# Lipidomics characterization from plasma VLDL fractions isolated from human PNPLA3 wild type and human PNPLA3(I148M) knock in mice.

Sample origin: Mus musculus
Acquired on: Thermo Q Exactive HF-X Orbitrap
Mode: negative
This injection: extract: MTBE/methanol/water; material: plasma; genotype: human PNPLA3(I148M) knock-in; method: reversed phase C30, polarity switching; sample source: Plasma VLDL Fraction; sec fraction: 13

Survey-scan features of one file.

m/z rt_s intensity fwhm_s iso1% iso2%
249.0494 4 3.4e5 9 - -
248.9017 9 4.4e5 11 - -
235.9262 13 8.3e6 4 4 -
231.9317 13 2.9e6 4 - -
225.8973 13 1.3e6 4 - -
215.8683 13 1.0e6 4 - -
217.8654 13 6.8e5 6 - -
207.9310 13 6.4e5 4 - -
233.9308 13 5.8e5 4 - -
235.9262 18 9.9e6 4 4 2
225.8973 18 2.0e6 5 - -
231.9318 18 1.9e6 4 - -
215.8684 18 1.0e6 4 - -
207.9310 18 9.7e5 4 - -
233.9309 18 6.4e5 4 - -
232.9316 18 2.3e5 4 - -
215.8684 22 3.4e5 5 - -
248.9027 25 4.5e5 7 - -
249.0498 25 3.1e5 5 - -
225.8972 34 3.1e5 6 - -
249.0496 38 3.1e5 5 - -
249.0419 42 2.7e5 10 - -
248.9052 45 2.9e5 7 - -
249.0450 46 4.7e5 30 - -
560.8766 48 3.8e5 39 - -
248.8980 48 3.5e5 10 - -
248.9538 48 2.4e5 11 - -
314.9094 49 3.2e5 40 - -
346.8723 53 4.7e6 42 - -
356.9012 53 1.8e6 40 4 -
231.9317 53 1.4e6 4 - -
225.8972 53 6.1e5 8 - -
312.9112 53 5.9e5 39 - -
210.8839 53 3.9e5 6 - -
233.9309 53 3.7e5 5 - -
212.8818 53 2.8e5 5 - -
303.9140 53 2.3e5 6 - -
350.8676 54 6.2e5 39 - -
207.9310 54 4.7e5 5 - -
358.8994 56 7.7e5 46 - -
348.8700 57 3.5e6 40 - -
248.9010 57 4.6e5 51 - -
248.9539 57 2.4e5 21 - -
273.8277 58 1.8e6 4 - -
275.8245 58 1.8e6 4 - -
277.8216 58 5.2e5 4 - -
249.0468 58 4.7e5 11 - -
205.8396 59 2.0e7 5 - -
201.8018 59 1.9e7 4 - -
219.8916 59 2.5e6 4 - -
221.8887 59 2.3e6 4 - -
200.8052 59 1.9e6 3 - -
203.7989 59 1.8e6 4 - -
211.8307 59 7.2e5 5 - -
316.9607 59 2.5e5 11 - -
257.8193 60 2.4e7 4 - -
255.8225 60 2.4e7 4 - -
207.8366 60 1.9e7 5 - -
259.8161 60 9.6e6 4 - -
209.8336 60 6.3e6 5 - -
341.9136 60 1.9e6 4 - -
339.9165 60 1.9e6 4 - -
258.8191 60 1.6e6 4 - -
261.8128 60 1.6e6 4 - -
256.8222 60 1.6e6 4 - -
203.8441 60 1.2e6 5 - -
221.8516 60 9.7e5 4 - -
223.8487 60 9.6e5 4 - -
238.9318 60 7.4e5 4 - -
343.9105 60 6.8e5 4 - -
260.8160 60 5.9e5 4 - -
316.9485 60 5.4e5 5 - -
303.8229 60 3.9e5 4 - -
206.8394 60 3.7e5 4 - -
225.8456 60 3.0e5 3 - -
228.9028 60 2.9e5 4 - -
222.8525 60 2.7e5 3 - -
268.8013 60 2.6e5 4 - -
296.8904 60 2.5e5 4 - -
297.8695 61 4.8e6 4 9 94
215.8683 61 2.1e6 5 - -
219.8453 61 1.6e6 4 - -
301.8634 61 1.6e6 3 - -
253.8269 61 1.5e6 4 - -
217.8654 61 1.3e6 6 - -
301.8264 61 1.2e6 3 - -
299.8294 61 1.0e6 3 - -
265.8511 61 1.0e6 4 - -
221.8423 61 9.9e5 4 - -
267.8479 61 7.1e5 4 - -
263.8529 61 5.1e5 3 - -
306.9195 61 4.4e5 4 - -
241.9945 61 4.3e5 8 - -
229.9205 61 3.5e5 5 - -
223.8389 61 2.6e5 4 - -
231.9176 61 2.3e5 4 - -
257.9395 62 2.6e5 16 - -
211.0973 69 2.7e5 10 - -
242.1765 72 4.4e5 10 14 -
209.0946 77 6.2e5 9 12 -
225.0719 78 7.7e5 8 8 -
536.9752 78 2.7e5 8 - -
248.9045 80 3.7e5 19 - -
237.1262 82 8.0e5 10 9 -
448.0425 82 3.3e5 13 - -
235.9262 83 9.4e6 3 5 2
201.8019 83 5.7e6 3 - -
219.8916 83 1.5e6 3 - -
221.8888 83 1.5e6 3 - -
207.9309 83 9.6e5 3 - -
233.9308 83 6.7e5 3 - -
249.0453 83 4.9e5 13 - -
259.8160 83 3.3e5 4 - -
267.8480 83 2.5e5 7 - -
205.8397 84 2.1e7 3 2 94
209.8336 84 6.6e6 3 - -
215.8684 84 5.7e6 3 - -
273.8277 84 4.7e6 3 - -
275.8245 84 4.5e6 3 - -
217.8655 84 3.6e6 3 - -
231.9317 84 2.7e6 3 - -
283.8563 84 1.5e6 3 - -
277.8216 84 1.5e6 3 - -
203.8442 84 1.3e6 3 - -
225.8972 84 1.3e6 3 - -
285.8534 84 1.0e6 3 - -
211.8307 84 8.4e5 3 - -
257.8194 84 7.6e5 4 - -
255.8225 84 7.1e5 4 - -
229.9209 84 6.9e5 3 - -
219.8626 84 6.3e5 3 - -
231.9177 84 5.3e5 3 - -
341.9137 84 3.9e5 3 - -
227.8944 84 3.7e5 3 - -
265.8515 84 3.3e5 4 - -
299.8666 84 3.0e5 4 - -
348.8597 84 2.9e5 4 - -
293.1764 85 6.5e5 10 21 -
249.0493 87 3.5e5 23 - -
265.1578 96 4.6e5 10 - -
249.0456 97 4.7e5 8 - -
248.8977 97 3.2e5 9 - -
249.0416 100 2.4e5 12 - -
207.8366 104 5.4e5 3 - -
249.0454 104 4.5e5 7 - -
215.8684 104 4.3e5 4 - -
248.9048 104 3.5e5 4 - -
217.8653 104 2.8e5 3 - -
205.8395 105 5.2e5 3 - -
297.1534 105 4.1e5 13 - -
248.8986 107 3.8e5 4 - -
249.0495 111 3.2e5 7 - -
215.8684 112 1.1e6 4 - -
207.8366 112 1.1e6 3 - -
205.8395 112 1.1e6 4 - -
217.8654 112 8.0e5 4 - -
225.8972 112 6.1e5 4 - -
248.9002 112 4.4e5 13 - -
209.8336 112 3.4e5 9 - -
249.0426 114 3.8e5 7 - -
311.1691 122 8.6e5 13 16 5
248.9538 123 2.3e5 48 - -
248.9029 125 4.7e5 8 - -
248.9044 132 3.5e5 4 - -
210.8839 134 4.1e5 94 - -
212.8818 134 2.9e5 101 - -
215.8683 134 2.6e5 4 - -
248.9538 145 2.5e5 18 - -
325.1847 146 6.0e5 15 17 -
249.0423 155 3.6e5 14 - -
215.8683 156 5.5e5 3 - -
248.9538 160 2.3e5 5 - -
248.9015 161 5.0e5 29 - -
249.0498 163 3.7e5 12 - -
231.9317 165 7.9e5 6 - -
205.8395 165 6.3e5 4 - -
207.8366 165 6.1e5 4 - -
249.0462 165 5.1e5 42 - -
358.8994 170 1.3e6 273 - -
248.8975 170 4.3e5 23 - -
235.9262 172 1.4e7 4 4 -
231.9317 172 3.9e6 4 - -
225.8972 172 2.0e6 8 - -
207.9309 172 1.2e6 4 - -
233.9307 172 9.7e5 4 - -
362.8761 172 3.3e5 6 - -
250.9812 172 2.6e5 4 - -
314.9094 174 5.0e5 238 - -
249.0501 176 2.9e5 13 - -
249.0043 183 2.2e5 30 - -
249.0498 190 3.2e5 5 - -
356.9012 192 2.9e6 287 - -
249.0446 192 5.3e5 26 - -
248.9538 192 3.0e5 15 - -
346.8723 197 6.9e6 293 - -
348.8700 197 5.1e6 294 2 19
231.9317 197 1.4e6 4 - -
207.9310 197 4.4e5 4 - -
233.9309 197 3.5e5 4 - -
573.3911 201 3.8e6 10 29 6
572.3850 202 2.5e5 10 - -
312.9112 206 1.2e6 281 - -
562.8748 206 4.4e5 259 - -
248.9003 207 5.4e5 46 - -
485.3386 209 1.3e6 8 28 4
249.0420 211 4.5e5 20 - -
248.9538 212 3.0e5 48 - -
249.0060 214 2.3e5 16 - -
249.0495 215 3.9e5 5 - -
249.0470 218 5.5e5 25 - -
248.8975 219 4.0e5 9 - -
248.9045 222 4.4e5 4 - -
249.0499 226 3.3e5 6 - -
249.0418 229 3.7e5 5 - -
248.9019 241 5.7e5 20 - -
337.9065 241 3.7e5 402 - -
248.9050 245 3.2e5 4 - -
248.8977 247 4.9e5 6 - -
231.9317 248 4.9e5 5 16 -
231.9317 266 7.3e5 4 - -
225.8972 266 4.9e5 4 - -
215.8683 266 4.7e5 3 - -
207.9310 266 3.7e5 4 - -
233.9309 266 2.6e5 4 - -
249.0427 266 4.4e5 4 - -
249.0461 269 5.8e5 47 - -
248.9538 282 3.3e5 36 - -
249.0416 287 3.4e5 9 - -
352.2863 291 1.9e6 10 23 3
560.8765 291 8.8e5 304 - -
249.0459 305 6.1e5 14 - -
248.8987 309 5.5e5 7 - -
248.9030 313 5.8e5 4 - -
249.0465 331 5.8e5 22 - -
248.8983 333 5.3e5 4 - -
249.0502 337 3.4e5 9 - -
231.9317 342 8.5e5 4 12 -
248.9008 343 6.4e5 8 - -
248.9538 344 3.4e5 25 - -
249.0441 345 5.8e5 11 - -
248.9062 345 2.4e5 4 - -
248.8986 348 5.2e5 6 - -
231.9317 349 1.4e6 4 - -
225.8971 349 2.4e5 4 - -
249.0061 351 2.4e5 38 - -
248.9033 355 5.5e5 6 - -
248.9030 361 6.2e5 7 - -
249.0415 361 3.9e5 5 - -
249.0462 377 6.3e5 28 - -
248.9026 381 6.0e5 9 - -
248.9406 381 2.4e5 7 - -
249.0500 390 4.4e5 17 - -
231.9317 392 1.1e6 4 - -
618.8680 394 3.1e5 89 - -
516.9191 394 2.6e5 138 - -
248.9005 396 7.1e5 17 - -
248.9049 397 5.5e5 10 - -
620.8649 406 4.1e5 100 - -
552.8775 407 2.2e5 91 - -
249.0455 408 7.9e5 36 - -
502.9035 408 2.5e5 83 - -
248.9055 409 4.2e5 12 - -
248.9538 410 3.9e5 8 - -
608.8467 412 2.2e5 99 - -
248.9449 417 2.6e5 42 - -
622.8620 418 2.9e5 138 20 -
248.9011 418 8.0e5 22 - -
654.8259 420 2.4e5 89 - -
504.9006 422 3.2e5 91 - -
249.0483 423 7.5e5 8 - -
249.0497 430 5.9e5 7 - -
606.8493 431 3.1e5 106 - -
249.0449 434 7.4e5 6 - -
518.9161 434 3.0e5 99 - -
574.8850 434 2.5e5 84 - -
248.9495 434 2.3e5 74 - -
725.6431 435 4.1e5 44 - -
570.8910 435 3.6e5 67 - -
584.9065 435 3.1e5 81 - -
745.6121 436 1.8e6 46 - -
248.8999 436 8.4e5 8 - -
248.9538 436 4.3e5 23 - -
572.8882 436 4.2e5 94 - -
248.9055 437 4.4e5 4 - -
746.6155 439 8.9e5 45 29 6
586.9038 439 3.6e5 103 - -
813.5995 440 3.3e5 37 - -
249.0416 441 4.1e5 6 - -
588.9005 442 2.5e5 96 - -
726.6463 442 2.3e5 41 - -
248.8962 443 3.1e5 4 - -
249.0486 445 6.7e5 7 - -
604.8520 445 2.4e5 76 21 -
248.9041 446 6.7e5 10 - -
747.6182 452 2.5e5 34 - -
249.0059 453 3.3e5 13 - -
249.0456 454 7.6e5 31 - -
248.8985 458 7.0e5 13 - -
233.9310 467 2.3e5 6 - -
248.9538 469 4.4e5 25 - -
248.9037 471 7.0e5 4 - -
210.8838 471 2.4e5 10 - -
248.9048 489 5.9e5 8 - -
212.9107 491 4.5e5 4 - -
248.9449 491 2.7e5 59 - -
249.0492 492 5.9e5 4 - -
248.9538 497 4.2e5 7 - -
249.0499 499 5.3e5 3 - -
212.9107 509 7.8e5 4 - -
248.9495 512 2.5e5 82 - -
248.9044 514 7.3e5 32 - -
248.9006 516 7.5e5 7 - -
249.0423 526 6.4e5 17 - -
248.9009 532 8.4e5 22 - -
248.9539 532 4.7e5 24 - -
212.9107 538 2.0e6 4 - -
231.9317 538 9.9e5 4 - -
249.0496 539 5.8e5 5 - -
248.9495 541 2.9e5 7 - -
248.9046 545 6.7e5 19 - -
248.8984 552 6.8e5 12 - -
248.9540 557 3.4e5 6 - -
249.0498 558 5.4e5 7 - -
231.9318 567 1.1e6 4 - -
225.8971 567 3.6e5 5 - -
207.9310 567 2.7e5 4 - -
210.8839 567 2.5e5 4 - -
249.0456 581 8.0e5 66 - -
248.9046 588 6.8e5 5 - -
249.0495 595 5.3e5 9 - -
249.0062 614 3.3e5 102 - -
701.5858 616 3.2e5 35 - -
248.9450 617 3.4e5 65 - -
248.9022 618 8.2e5 13 - -
248.8975 626 5.6e5 8 - -
248.9043 628 6.6e5 5 - -
249.0464 633 8.1e5 18 - -
248.9024 639 7.8e5 6 - -
249.0433 640 6.9e5 4 - -
248.8981 642 6.9e5 5 - -
249.0469 645 8.2e5 9 - -
248.9538 653 4.7e5 27 - -
346.8723 658 2.7e6 4 - -
248.9002 658 8.9e5 17 - -
562.8754 658 2.3e5 4 - -
231.9317 659 1.1e6 4 - -
350.8679 659 4.0e5 4 - -
212.9106 659 3.8e5 4 - -
249.0429 660 6.7e5 4 - -
249.0467 663 8.2e5 7 - -
248.8993 668 7.3e5 6 - -
249.0467 673 8.2e5 7 - -
248.9538 679 3.9e5 14 - -
248.8973 680 5.9e5 7 - -
249.0463 682 8.2e5 9 - -
248.9047 683 6.0e5 10 - -
249.0512 689 2.5e5 6 - -
249.0444 694 7.8e5 8 - -
248.9495 694 2.5e5 42 - -
249.0489 697 6.6e5 10 - -
248.9021 701 8.2e5 12 - -
248.9448 704 3.3e5 68 - -
248.9538 706 3.7e5 13 - -
350.8676 706 2.9e5 13 - -
248.9407 708 3.4e5 58 - -
249.0441 710 8.1e5 11 - -
248.9061 710 3.6e5 6 - -
249.0494 715 6.0e5 7 - -
248.8975 717 5.5e5 6 - -
316.9484 717 3.1e5 33 - -
719.5881 719 2.9e5 29 55 -
828.5642 719 2.5e5 6 50 -
248.9044 722 7.0e5 13 - -
212.9107 723 2.7e5 4 - -
560.8769 725 4.2e5 5 - -
350.8680 725 2.6e5 4 - -
797.6045 730 1.0e6 20 52 16
248.9437 730 3.2e5 5 - -
248.9016 731 9.4e5 42 - -
249.0416 731 5.9e5 14 - -
850.5623 731 3.5e5 9 57 -
729.6171 731 3.5e6 26 50 16
709.6480 731 6.8e5 19 43 15
458.8948 732 3.1e5 11 - -
280.9400 733 5.8e5 40 - -
536.8644 733 4.9e5 11 - -
384.9360 733 3.9e5 42 - -
248.8956 733 3.6e5 10 - -
556.8708 733 2.9e5 11 - -
312.0430 734 8.6e5 18 8 -
552.8774 734 7.6e5 11 22 76
550.8805 734 5.7e5 11 18 -
293.1763 734 3.7e5 16 26 -
586.8383 734 3.3e5 11 20 -
249.0019 734 2.9e5 5 - -
398.8870 734 2.7e5 7 - -
584.8412 734 2.5e5 10 - -
518.9160 735 9.7e5 11 17 81
502.9036 735 8.0e5 11 18 -
396.8915 735 7.5e5 6 - -
